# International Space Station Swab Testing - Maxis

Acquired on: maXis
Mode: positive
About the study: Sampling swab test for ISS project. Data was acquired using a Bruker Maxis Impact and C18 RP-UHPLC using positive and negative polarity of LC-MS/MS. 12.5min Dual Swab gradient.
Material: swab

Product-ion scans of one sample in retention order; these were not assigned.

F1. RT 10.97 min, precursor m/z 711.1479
711.149	100
667.793	4
365.136	3
496.330	3
503.321	3
474.305	2
403.229	2
366.141	2
519.324	2
287.151	2
667.458	2
505.340	2
345.188	2
445.279	2
447.296	2
438.288	2
525.359	1
621.422	1
532.348	1
461.274	1
389.253	1
561.360	1
668.469	1
561.867	1
709.484	1
467.316	1
458.309	1
416.260	1
445.783	1
577.370	1
157.128	1
387.237	1
273.165	1
496.831	1
583.897	1
668.124	1

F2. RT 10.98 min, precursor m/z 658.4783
438.291	100
409.270	95
467.313	83
389.253	66
496.336	65
380.249	62
447.297	52
438.793	52
467.815	50
175.134	45
525.354	45
117.093	45
313.200	38
496.838	34
351.227	33
409.771	33
505.338	31
380.749	27
371.244	27
186.125	26
621.423	26
157.104	25
233.177	25
554.380	25
563.384	23
554.878	22
331.211	21
429.289	21
342.220	20
448.301	17
400.265	17
495.324	16
525.856	16
81.032	16
583.393	14
410.274	14

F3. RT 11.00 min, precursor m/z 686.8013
686.806	100
667.794	72
667.459	58
668.130	36
668.462	15
668.789	4
409.276	3
389.257	3
679.468	3
437.285	3
117.092	2
669.122	2
447.295	2
380.245	2
181.082	2

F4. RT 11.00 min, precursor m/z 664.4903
447.296	100
389.255	93
467.313	85
621.423	81
438.291	80
409.270	77
496.331	71
505.340	68
563.381	64
380.249	52
438.791	51
117.092	50
409.772	46
525.355	41
175.134	38
351.228	36
467.815	35
496.836	33
554.375	32
331.212	31
233.176	29
186.125	29
371.242	27
313.200	27
448.300	25
622.428	25
157.106	24
390.258	23
554.878	23
583.397	22
525.857	20
564.382	18

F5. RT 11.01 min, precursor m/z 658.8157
438.291	100
409.270	85
467.313	74
496.332	68
380.249	64
447.297	63
389.252	54
117.092	51
409.772	44
438.792	41
351.227	41
505.338	39
525.352	39
554.374	34
467.815	34
563.381	33
380.749	32
175.134	31
496.833	31
186.126	30
371.243	29
313.202	28
621.425	27
342.221	25
525.855	25
233.175	20
157.105	20
583.398	19
468.317	17
99.083	17
487.331	17
603.408	17
429.284	16
331.213	16
503.322	15
448.300	14

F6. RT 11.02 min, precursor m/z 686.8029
686.805	100
667.459	40
667.793	39
668.126	21
668.460	8
668.792	4
447.298	3
438.295	2
563.381	2
621.420	2
679.472	2
389.253	2
496.338	2
505.336	2
409.267	2
438.791	2
467.311	2
448.296	1
445.281	1
175.133	1
677.797	1
115.075	1

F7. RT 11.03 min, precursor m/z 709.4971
365.137	100
667.792	41
667.460	33
345.193	29
467.315	27
287.151	27
668.123	27
409.272	26
687.143	26
366.142	25
532.347	25
686.802	24
503.822	22
474.303	22
445.278	22
331.216	22
403.237	20
668.461	18
447.296	17
461.274	16
687.473	16
554.387	15
519.323	15
505.341	14
389.253	14
561.870	14
621.425	13
387.240	12
117.093	12
229.104	12
496.326	12
438.292	12
503.321	12

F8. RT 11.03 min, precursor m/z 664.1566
447.296	100
438.290	90
389.255	81
467.313	76
505.339	72
409.269	70
563.381	67
380.249	65
496.335	55
621.424	52
117.092	50
525.356	50
467.814	48
496.836	48
438.793	47
409.772	41
313.202	40
175.135	33
525.859	31
554.376	28
554.877	27
331.213	27
448.300	27
157.105	25
380.752	25
506.342	24
351.226	23
186.126	23
429.286	23
622.428	23
233.176	21
342.223	21
497.338	21
390.256	19
583.398	19

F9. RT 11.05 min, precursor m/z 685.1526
667.460	100
667.795	75
668.124	47
668.464	23
438.296	20
467.311	20
447.301	18
389.254	16
679.461	16
409.270	14
380.249	14
496.332	13
429.279	12
438.791	11
496.837	11
408.264	11
467.813	10
621.425	10
682.803	10
505.338	10
437.281	10
503.323	10
563.385	9
677.457	9
387.240	9
186.127	9
409.777	9
677.122	7
525.860	7
466.301	7
525.363	7
561.365	7

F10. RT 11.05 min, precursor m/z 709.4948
365.139	100
687.139	53
667.798	51
667.458	46
686.803	37
687.470	34
668.130	33
366.142	32
345.189	30
461.276	27
403.232	27
389.251	24
229.105	24
287.146	22
474.305	21
123.045	20
445.280	20
503.328	20
525.354	18
331.207	18
532.357	18
438.290	17
387.236	16
503.829	16
467.318	16
709.492	15
409.268	15
687.810	14
447.298	14
367.145	14
273.167	14
679.468	13
583.394	13
693.444	13
519.315	12

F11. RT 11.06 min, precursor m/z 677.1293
677.123	100
365.138	42
337.106	22
467.309	12
438.288	11
661.453	10
525.351	10
338.112	10
496.333	8
408.261	8
366.141	8
583.393	7
496.845	7
387.241	7
447.293	7
437.783	7
175.134	7
661.787	7
379.246	6
380.746	6
525.854	6
437.283	6
389.257	6
641.432	6
351.228	5
429.282	5
380.251	5
503.309	4
186.125	4
466.305	4
524.352	4
438.799	4
467.816	4
662.122	4
371.240	4
157.123	4

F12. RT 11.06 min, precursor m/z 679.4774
677.124	100
677.459	94
676.791	90
365.137	54
677.796	39
337.108	33
467.309	15
409.268	15
389.252	13
447.293	13
505.342	13
661.451	12
438.789	12
366.145	11
496.336	10
563.381	9
338.114	9
438.283	8
408.257	8
466.300	7
313.201	7
467.819	7
525.361	7
661.786	7
175.134	7
621.422	6
186.125	6
117.091	6
115.077	6
445.280	6
233.176	5
554.381	5
662.131	5
487.330	5
387.240	5
437.287	5
